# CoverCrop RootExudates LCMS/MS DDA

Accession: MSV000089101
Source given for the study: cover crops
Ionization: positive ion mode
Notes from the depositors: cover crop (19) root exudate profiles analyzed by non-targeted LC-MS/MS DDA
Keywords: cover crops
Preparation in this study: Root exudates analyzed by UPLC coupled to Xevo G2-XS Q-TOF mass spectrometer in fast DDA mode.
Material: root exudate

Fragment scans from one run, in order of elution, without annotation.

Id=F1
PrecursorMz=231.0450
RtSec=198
213.068   27,
213.060   25,
203.082   45,
202.074   22,
186.078   35,
185.072   100,
184.062   14,
173.075   28,
173.067   11,
172.063   36,
157.073   29,
145.046   11,
144.065   12,
143.064   10,
130.072   10,
108.045   13,
107.066   14,
80.051   24

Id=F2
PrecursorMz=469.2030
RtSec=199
453.356   42,
451.166   19,
425.194   15,
415.186   22,
408.247   11,
404.993   11,
394.224   14,
386.979   100,
352.180   26,
296.973   15,
291.174   13,
237.121   10,
209.165   15,
201.073   10,
193.071   10,
188.051   13,
162.040   50,
149.024   30

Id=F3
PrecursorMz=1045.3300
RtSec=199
1036.844   87,
1018.564   44,
1010.158   46,
962.765   50,
934.818   100,
883.285   52,
852.260   54,
844.482   44,
831.212   87,
812.284   44,
802.248   78,
737.316   57,
681.730   52,
538.584   44,
501.720   63,
410.092   46,
307.105   46,
145.048   43

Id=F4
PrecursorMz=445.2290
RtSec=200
428.241   27,
427.244   100,
427.157   9,
422.694   10,
410.233   14,
409.245   13,
409.231   17,
392.222   10,
383.166   15,
373.219   10,
373.206   11,
317.981   10,
313.103   10,
265.172   12,
263.998   11,
215.105   17,
215.093   16,
144.106   10

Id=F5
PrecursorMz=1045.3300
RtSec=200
1045.318   100,
1024.324   2,
989.370   3,
964.394   2,
950.821   2,
930.333   4,
892.924   2,
871.254   2,
854.819   2,
777.719   2,
739.218   3,
730.847   2,
701.297   2,
592.129   2,
578.250   2,
575.222   2,
409.128   3,
272.148   3

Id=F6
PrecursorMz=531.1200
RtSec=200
514.178   12,
514.164   15,
406.092   12,
405.076   15,
355.121   22,
354.238   15,
303.049   13,
249.096   27,
249.074   11,
243.017   17,
231.090   17,
231.077   13,
227.037   19,
206.133   26,
206.120   100,
201.087   13,
140.070   11,
129.113   15

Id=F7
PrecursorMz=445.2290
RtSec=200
428.247   16,
427.245   100,
410.241   14,
409.241   21,
409.214   6,
391.222   10,
383.155   7,
380.227   4,
345.129   5,
343.136   5,
289.107   4,
267.152   6,
255.113   4,
244.106   6,
239.139   7,
215.105   14,
130.056   4,
95.052   5

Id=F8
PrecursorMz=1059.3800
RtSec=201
1059.367   100,
1051.835   4,
1045.016   3,
1043.967   2,
1042.083   3,
1028.012   2,
1010.768   4,
991.632   7,
955.739   2,
920.276   3,
863.918   3,
761.137   2,
753.233   4,
729.453   3,
705.212   2,
693.309   3,
465.136   3,
453.151   2

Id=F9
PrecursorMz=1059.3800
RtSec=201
1059.381   100,
1023.788   17,
997.979   12,
956.650   13,
930.427   14,
898.322   16,
897.817   16,
890.564   12,
881.665   12,
802.739   16,
740.732   16,
685.814   19,
656.336   15,
555.271   12,
555.208   17,
464.845   16,
321.111   11,
253.085   14

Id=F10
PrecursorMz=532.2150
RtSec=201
516.238   7,
515.200   6,
445.984   6,
436.155   8,
385.135   6,
375.200   14,
371.094   9,
370.191   12,
363.188   6,
297.067   7,
291.176   8,
284.119   6,
264.116   6,
207.109   14,
206.119   100,
198.082   7,
187.115   6,
118.089   8

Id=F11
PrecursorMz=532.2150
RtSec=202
515.238   10,
514.222   10,
509.191   8,
499.158   8,
415.201   10,
411.071   8,
386.108   13,
370.189   10,
267.081   11,
250.147   10,
225.116   11,
209.137   10,
208.137   8,
206.119   100,
206.111   34,
167.070   8,
99.107   8,
86.100   8

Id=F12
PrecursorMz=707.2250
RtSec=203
691.172   69,
689.312   51,
671.292   62,
555.588   51,
547.251   77,
547.156   100,
519.071   69,
509.299   51,
473.170   54,
432.049   64,
386.144   51,
384.018   54,
366.162   77,
338.168   62,
308.131   77,
243.092   77,
235.048   51,
141.068   62

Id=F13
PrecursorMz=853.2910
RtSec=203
853.292   100,
834.884   1,
832.320   1,
823.694   1,
791.762   1,
696.626   1,
691.249   2,
678.202   1,
547.175   1,
533.192   1,
530.215   1,
521.193   1,
519.178   1,
490.207   1,
373.113   1,
304.095   1,
264.100   1,
136.045   1

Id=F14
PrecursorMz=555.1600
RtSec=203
537.225   11,
537.190   10,
515.203   11,
445.214   12,
415.284   10,
376.119   7,
335.850   7,
268.182   8,
265.122   19,
250.097   8,
249.097   14,
207.082   7,
204.145   11,
203.151   43,
203.138   100,
203.085   7,
111.038   7,
87.047   8

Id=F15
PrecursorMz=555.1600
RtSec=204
529.050   8,
512.196   9,
495.137   6,
434.078   5,
365.171   5,
265.076   9,
260.118   15,
257.071   6,
249.087   16,
233.125   11,
232.081   6,
210.089   6,
203.143   100,
147.061   5,
145.061   7,
142.123   11,
127.083   6,
125.096   7

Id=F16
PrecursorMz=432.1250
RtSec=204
401.193   8,
388.192   7,
372.171   5,
371.098   3,
343.138   4,
334.394   6,
210.128   7,
209.127   12,
170.063   6,
167.082   5,
167.072   5,
166.080   45,
166.070   100,
156.094   3,
154.012   5,
149.043   5,
124.052   5,
99.059   5

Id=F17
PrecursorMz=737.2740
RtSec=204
696.153   8,
623.121   8,
599.529   4,
576.240   6,
575.259   31,
575.231   9,
575.118   12,
549.691   5,
547.179   5,
521.719   5,
471.171   5,
432.212   9,
431.203   100,
403.043   4,
289.063   4,
269.149   5,
255.033   4,
209.130   11

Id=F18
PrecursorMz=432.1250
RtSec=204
415.288   6,
391.056   7,
311.040   7,
282.079   6,
271.068   9,
270.150   7,
270.089   7,
223.132   6,
205.064   7,
183.007   8,
166.083   14,
166.072   100,
157.134   7,
149.050   17,
141.035   5,
130.055   5,
130.036   5,
122.089   6

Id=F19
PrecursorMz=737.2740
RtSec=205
719.246   11,
702.292   6,
641.269   7,
621.339   7,
575.243   20,
516.247   6,
507.089   5,
506.192   6,
460.248   5,
431.223   22,
431.204   100,
401.126   6,
387.083   6,
379.160   6,
347.091   6,
313.101   10,
269.152   13,
164.067   7

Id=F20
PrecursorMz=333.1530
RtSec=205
333.150   21,
316.177   15,
316.167   9,
315.187   16,
315.169   100,
275.149   11,
270.113   7,
261.130   5,
247.109   8,
233.097   25,
232.086   7,
216.130   8,
215.136   10,
190.067   7,
174.079   10,
158.064   13,
109.050   5,
97.101   5

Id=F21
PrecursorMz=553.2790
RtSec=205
536.382   27,
496.258   33,
482.264   20,
392.144   43,
343.169   20,
342.120   31,
330.113   20,
329.088   27,
291.142   34,
267.116   100,
254.056   33,
249.092   52,
247.081   21,
228.131   37,
225.108   53,
197.121   23,
189.070   22,
127.038   29

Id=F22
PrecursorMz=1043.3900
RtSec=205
1043.381   100,
1023.207   5,
1017.840   3,
978.187   5,
952.580   3,
904.561   8,
885.310   4,
885.212   5,
861.833   6,
835.172   4,
737.219   4,
716.161   4,
533.192   4,
497.149   4,
464.029   5,
414.198   4,
253.064   3,
141.057   3

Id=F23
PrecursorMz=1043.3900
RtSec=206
1043.386   100,
1028.945   7,
1024.526   9,
926.783   8,
878.275   7,
874.242   10,
809.338   10,
808.855   7,
785.214   7,
774.760   9,
738.301   6,
737.324   7,
662.313   10,
578.176   6,
559.165   6,
500.248   14,
290.090   6,
111.046   7

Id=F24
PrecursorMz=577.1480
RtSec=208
562.677   55,
556.734   85,
548.180   61,
534.213   48,
533.925   50,
446.229   68,
433.145   79,
433.108   92,
398.128   45,
370.173   58,
307.105   100,
272.166   81,
272.148   65,
237.060   48,
184.075   47,
164.057   53,
136.070   45,
127.049   44

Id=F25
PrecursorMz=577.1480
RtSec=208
567.346   40,
560.189   64,
517.277   52,
514.121   39,
437.159   40,
433.196   47,
433.123   100,
415.078   47,
397.123   44,
374.159   39,
373.093   47,
365.864   39,
355.068   73,
272.141   77,
262.074   52,
254.137   79,
145.103   39,
110.063   40

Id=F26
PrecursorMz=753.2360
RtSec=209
753.238   100,
736.272   3,
695.265   3,
672.229   4,
650.775   4,
591.368   4,
529.636   6,
515.720   8,
513.097   9,
482.065   4,
447.237   4,
443.127   5,
412.100   3,
329.038   3,
301.123   4,
289.096   5,
287.103   4,
193.081   5

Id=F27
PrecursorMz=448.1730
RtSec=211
393.174   4,
391.077   4,
390.132   14,
389.137   9,
389.120   47,
370.074   5,
366.139   6,
350.178   7,
282.115   8,
230.126   4,
196.076   9,
196.065   9,
195.079   16,
195.065   100,
194.063   4,
151.053   6,
112.078   4,
97.004   9

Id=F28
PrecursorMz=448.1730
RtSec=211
435.753   5,
430.148   5,
402.198   5,
390.132   20,
389.124   85,
373.099   4,
327.122   10,
304.076   6,
286.202   6,
243.126   5,
208.086   5,
196.075   16,
196.067   9,
195.076   23,
195.067   100,
151.045   9,
151.035   6,
86.100   5

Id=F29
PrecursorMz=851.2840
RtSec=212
851.282   100,
834.434   10,
833.721   6,
818.326   6,
804.043   6,
799.263   19,
789.189   10,
750.472   24,
643.652   7,
632.171   7,
626.237   6,
618.749   6,
549.149   6,
457.100   9,
415.266   9,
263.108   6,
159.070   19,
109.026   7

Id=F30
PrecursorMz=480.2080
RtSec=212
436.083   22,
420.223   22,
418.277   8,
395.207   10,
322.072   9,
318.146   8,
301.178   12,
282.109   8,
275.129   12,
267.046   15,
265.093   9,
259.175   12,
259.162   14,
258.161   100,
255.068   16,
251.100   16,
206.081   10,
203.119   17
